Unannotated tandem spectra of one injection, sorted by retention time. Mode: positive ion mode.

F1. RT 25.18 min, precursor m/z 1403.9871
S [over 33%]: m/z 1386.782 1355.255 1352.092 1149.623 1029.249 938.555 871.630 836.718 772.625 551.302
M [8 to 33%]: m/z 1361.011 1348.886 1284.057 1063.184 1009.756 883.087 855.511 843.444 827.689 577.605
W [up to 8%]: m/z 1175.860

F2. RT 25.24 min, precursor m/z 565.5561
S [over 33%]: m/z 309.310 297.310 253.216
M [8 to 33%]: m/z 281.292 257.283 239.253 211.113 197.185 183.214 169.097 155.163 141.136 127.062
W [up to 8%]: m/z 547.678 325.374 299.354 193.222 179.222 151.120 137.122 125.146

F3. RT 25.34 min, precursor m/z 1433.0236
S [over 33%]: m/z 1271.244 909.366 872.514 871.569 858.417 855.080 825.489 609.373 582.316
M [8 to 33%]: m/z 1415.040 1377.899 1377.265 1371.367 1335.213 1190.729 1178.979 1169.558 1167.036 1149.717 886.575 885.740 883.447 880.598 870.515 867.036 859.423 857.757 854.352 853.575 848.596 844.566 817.604 611.486 324.020
W [up to 8%]: m/z 1168.877 737.877

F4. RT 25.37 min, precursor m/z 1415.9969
S [over 33%]: m/z 1161.822 1139.783 1083.906 881.729 877.438 866.457 865.558 852.393 850.549 849.385 837.612 827.592 823.848 573.625 564.752
M [8 to 33%]: m/z 1384.477 1378.965 1376.840 1165.880 1159.733 1148.774 1135.935 1067.681 939.662 879.676 869.415 848.578 841.633 840.826 839.538 826.528 821.559 812.173 795.550 705.335 576.552

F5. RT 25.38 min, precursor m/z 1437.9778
S [over 33%]: m/z 589.520 575.505 274.970
M [8 to 33%]: m/z 603.536 561.489 256.960
W [up to 8%]: m/z 863.495 849.476 265.253 237.223 121.102 97.102 95.086

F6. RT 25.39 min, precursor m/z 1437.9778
S [over 33%]: m/z 863.483 849.443 589.530
M [8 to 33%]: m/z 877.441 835.438 575.487
W [up to 8%]: m/z 875.464 845.486 837.603 831.621 603.472 561.555

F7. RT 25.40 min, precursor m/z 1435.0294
S [over 33%]: m/z 886.497 885.610 874.720 872.557 871.563 868.643 860.556 859.390 856.701 854.587 853.615 846.635 845.653 831.507 828.584
M [8 to 33%]: m/z 900.592 899.886 888.673 881.588 880.906 867.599 857.959 843.502 842.585 841.580 840.475 839.576 832.637 817.587 814.672 813.492 604.587 576.555 564.237 562.669 536.375

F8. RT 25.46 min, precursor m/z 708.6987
S [over 33%]: m/z 672.669 650.725 632.653
M [8 to 33%]: m/z 690.775 676.699 675.957 662.603 655.214 650.119 649.271 648.598 647.642 633.511 623.212 605.460 536.347 527.450 359.400 358.416 355.390 353.282 186.097 184.072
W [up to 8%]: m/z 666.611 665.713 645.619 610.547 577.596 552.601 529.547 463.462 460.392 372.109 357.322 150.114

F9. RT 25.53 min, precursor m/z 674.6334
S [over 33%]: m/z 655.770

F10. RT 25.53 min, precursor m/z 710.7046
S [over 33%]: m/z 692.781 577.646 549.571 521.446 465.493 439.479 437.364 411.391
M [8 to 33%]: m/z 693.581 650.698 493.520 467.368 311.350
W [up to 8%]: m/z 691.719 683.572 675.718 672.367 667.420 636.635 628.512 627.724 612.713 591.593 586.671 564.689 530.535 529.549 526.652 523.476 522.178 473.145 467.996 453.499 444.442 338.350 241.262

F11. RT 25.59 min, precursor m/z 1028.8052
S [over 33%]: m/z 968.792 764.663 504.417
M [8 to 33%]: m/z 1010.939 999.059 971.990 970.637 969.889 968.095 946.660 772.014 746.675 682.967 522.328 444.518
W [up to 8%]: m/z 1011.977 1009.868 998.214 996.119 982.426 980.703 885.964 865.074 845.887 832.695 772.773 763.225 659.698 641.119 611.389 590.650 478.512 477.344 452.090 424.234 380.966

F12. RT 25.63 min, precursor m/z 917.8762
S [over 33%]: m/z 917.877 605.599 367.332
M [8 to 33%]: m/z 338.306
W [up to 8%]: m/z 268.300

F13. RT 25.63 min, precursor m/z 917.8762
S [over 33%]: m/z 899.828 606.158 605.553
W [up to 8%]: m/z 618.598 580.610 338.313

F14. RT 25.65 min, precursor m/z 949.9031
S [over 33%]: m/z 605.599 399.359
M [8 to 33%]: m/z 338.306
W [up to 8%]: m/z 949.903 268.300

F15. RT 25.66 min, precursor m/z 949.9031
S [over 33%]: m/z 606.383 605.757 399.710

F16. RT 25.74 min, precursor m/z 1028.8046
S [over 33%]: m/z 1028.816
M [8 to 33%]: m/z 1010.943 1010.212 998.871 996.833 995.870 983.024 968.882 946.783 764.569 504.514
W [up to 8%]: m/z 1011.896 984.165 971.028 969.884 960.664 938.400 925.431 912.630 906.774 897.734 881.895 877.064 854.919 775.381 774.664 758.588 747.468 746.681 646.449 607.432 523.690 502.466 495.148 438.137 352.963

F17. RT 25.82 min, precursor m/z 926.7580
S [over 33%]: m/z 926.750 662.607
M [8 to 33%]: m/z 909.816 908.878 908.041 867.639 866.548 674.639 673.537 644.545 643.343 504.326
W [up to 8%]: m/z 891.112 883.635 870.797 868.870 828.882 795.704 782.821 743.848 742.865 701.863 690.646 688.677 659.565 658.773 628.874 625.705 621.357 588.407 582.626 522.337 422.197 399.375 323.133 322.381

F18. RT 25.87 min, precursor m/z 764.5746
S [over 33%]: m/z 746.608 745.605 497.561
M [8 to 33%]: m/z 748.460 706.558 646.765 623.638 184.086
W [up to 8%]: m/z 747.625 744.896 729.705 728.893 721.728 705.624 685.735 683.225 682.168 674.601 673.662 663.537 648.464 592.353 553.357 551.647 548.620 522.528 521.561 509.464 498.353 493.698 482.545 447.334 378.462

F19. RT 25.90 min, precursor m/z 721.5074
S [over 33%]: m/z 703.542 702.503 663.495 397.287 184.086
M [8 to 33%]: m/z 704.642 665.470 662.357 661.587 660.931 635.714 601.615 599.415 597.513 581.617 577.775 539.488 523.311 469.667 466.107 465.205 454.445 366.345 364.440 266.229
W [up to 8%]: m/z 711.989 676.319 639.609 637.111 616.620 572.596 409.203 392.227 356.289 312.259 185.094

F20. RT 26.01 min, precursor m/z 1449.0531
S [over 33%]: m/z 1431.036 874.590 873.458 872.531 871.419 855.353 854.416
M [8 to 33%]: m/z 1439.861 1410.969 1402.868 1367.181 1193.632 1192.724 907.564 900.657 899.499 876.606 863.000 856.413 853.466 852.412 849.445 847.385 846.501 845.502 828.524 827.512 821.634 720.454 604.524 600.599 599.808 577.533 576.526 575.648 549.670

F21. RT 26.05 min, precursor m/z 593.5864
S [over 33%]: m/z 575.590 353.375 337.338 310.273 309.258 281.269
M [8 to 33%]: m/z 593.582 576.550 574.678 535.354 511.190 322.374 313.336 297.252 295.260 263.262 239.298 197.218 179.183 169.068 155.105 141.123 137.094 127.115 113.026
W [up to 8%]: m/z 565.907 537.453 533.152 380.378 338.381 325.369 291.193 266.298 253.166 192.996 125.126

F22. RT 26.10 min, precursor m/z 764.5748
S [over 33%]: m/z 575.442 547.418 493.403 465.341
M [8 to 33%]: m/z 747.579 746.576 745.590 521.409 519.405 497.526 495.378
W [up to 8%]: m/z 748.547 268.301

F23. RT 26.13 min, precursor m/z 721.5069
S [over 33%]: m/z 703.780 702.944 595.492 397.413 184.105
M [8 to 33%]: m/z 716.698 704.559 685.664 674.050 663.607 662.958 661.335 639.218 636.666 580.917 577.534 576.650 574.851 549.229 547.501 520.633 491.593 469.846 467.488 465.471 437.308 370.291 365.413 364.375 363.354
W [up to 8%]: m/z 691.638 543.214 523.595 463.435 438.466 340.412

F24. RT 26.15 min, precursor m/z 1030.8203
S [over 33%]: m/z 1030.831 766.675
M [8 to 33%]: m/z 1012.809 970.858 970.129 962.875 948.892 847.926 748.759 504.425
W [up to 8%]: m/z 1013.609 1012.107 1000.835 997.957 993.069 988.919 984.843 972.572 971.731 949.693 940.991 898.245 857.734 846.894 823.821 788.639 774.132 767.599 766.022 729.219 717.786 646.622 606.803 522.573 480.583 479.415

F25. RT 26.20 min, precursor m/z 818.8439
S [over 33%]: m/z 552.291 551.608
M [8 to 33%]: m/z 605.656

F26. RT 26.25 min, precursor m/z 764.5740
S [over 33%]: m/z 549.559 521.510 493.489 467.414 465.466
M [8 to 33%]: m/z 747.700 746.650 745.673 603.594 577.611 575.560 547.545 523.488 519.509 497.563 491.413
W [up to 8%]: m/z 507.536 268.279

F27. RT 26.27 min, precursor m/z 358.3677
S [over 33%]: m/z 341.244 300.194
M [8 to 33%]: m/z 330.346 272.822 232.216 175.026 88.089
W [up to 8%]: m/z 282.144 173.131

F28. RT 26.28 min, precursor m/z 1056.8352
S [over 33%]: m/z 996.791 792.692
M [8 to 33%]: m/z 1038.789 1038.011 1018.502 1011.826 998.889 997.817 996.010 988.681 974.776 873.831 872.843 804.720 803.664 774.729 504.517 454.395 341.304
W [up to 8%]: m/z 1039.884 1022.901 1013.174 995.038 973.763 924.558 910.052 819.740 800.576 751.672 707.622 687.708 568.824 522.201 506.514 482.385 281.190

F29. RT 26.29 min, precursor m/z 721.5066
S [over 33%]: m/z 703.736 702.874 663.446 661.225 636.472 595.475 437.240 397.446 183.980
M [8 to 33%]: m/z 718.427 704.458 685.598 675.444 661.873 649.687 639.398 607.391 605.620 597.388 580.572 579.640 578.578 557.168 483.295 479.511 469.490 465.544 417.398 412.909 396.796 393.438 382.220 366.447 313.091 292.314 185.062

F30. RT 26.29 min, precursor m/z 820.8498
S [over 33%]: m/z 269.304 268.300
M [8 to 33%]: m/z 552.555 270.307
W [up to 8%]: m/z 607.606 606.602 553.558 551.552

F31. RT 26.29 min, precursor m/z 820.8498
S [over 33%]: m/z 553.163 552.554 551.872
M [8 to 33%]: m/z 606.621 269.309 268.325
W [up to 8%]: m/z 605.630

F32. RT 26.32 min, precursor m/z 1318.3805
S [over 33%]: m/z 1300.023
M [8 to 33%]: m/z 1300.626 1281.998 1274.838 1246.215 1236.403 1190.750 1089.354 686.315
W [up to 8%]: m/z 1156.865 940.716

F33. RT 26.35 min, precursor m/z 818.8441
S [over 33%]: m/z 552.360 551.732
M [8 to 33%]: m/z 605.672

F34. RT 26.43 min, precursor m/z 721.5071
S [over 33%]: m/z 703.634 663.681 183.979
M [8 to 33%]: m/z 719.804 704.549 702.716 685.776 661.697 660.998 653.674 652.449 639.437 623.603 618.395 597.600 595.440 585.386 580.693 579.320 576.282 567.674 492.536 482.949 479.365 465.290 438.479 437.257 397.409 372.333 365.303 364.054 312.195 185.063
W [up to 8%]: m/z 684.693 513.004 334.935

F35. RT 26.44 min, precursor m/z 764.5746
S [over 33%]: m/z 746.565 745.579 549.543 521.413 519.510 497.584 493.408
M [8 to 33%]: m/z 747.577 623.586 577.463 547.509 523.569 507.483 495.523 491.446 467.477 465.468
W [up to 8%]: m/z 748.670 728.819 706.452 705.337 704.139 673.581 663.513 640.585 575.533 551.720 522.199 512.713 494.256

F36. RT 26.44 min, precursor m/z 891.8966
S [over 33%]: m/z 605.599 341.353
M [8 to 33%]: m/z 338.306
W [up to 8%]: m/z 891.899 268.301

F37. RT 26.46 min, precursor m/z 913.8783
S [over 33%]: m/z 627.678 341.387
M [8 to 33%]: m/z 896.980 896.016 840.946
W [up to 8%]: m/z 894.851 841.971 576.759

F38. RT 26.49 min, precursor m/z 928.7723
S [over 33%]: m/z 910.719
M [8 to 33%]: m/z 911.763 910.082 690.509
W [up to 8%]: m/z 869.020 796.691 672.606 645.788 644.539 643.576 627.537 617.509 496.376 478.257

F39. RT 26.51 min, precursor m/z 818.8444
S [over 33%]: m/z 552.264 551.626 268.320
M [8 to 33%]: m/z 605.649

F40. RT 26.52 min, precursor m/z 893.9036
S [over 33%]: m/z 607.605 606.602 342.356 341.353
M [8 to 33%]: m/z 605.598 343.359 339.309 338.306 268.300
W [up to 8%]: m/z 893.900 340.312 269.303

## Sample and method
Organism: Homo sapiens
Instrument: LTQ Orbitrap Velos
Study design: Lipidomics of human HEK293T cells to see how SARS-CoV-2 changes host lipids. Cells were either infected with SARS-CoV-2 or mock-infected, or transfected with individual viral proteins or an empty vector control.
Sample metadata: strain: HEK293T; time: 48 h; material: cells
Dataset: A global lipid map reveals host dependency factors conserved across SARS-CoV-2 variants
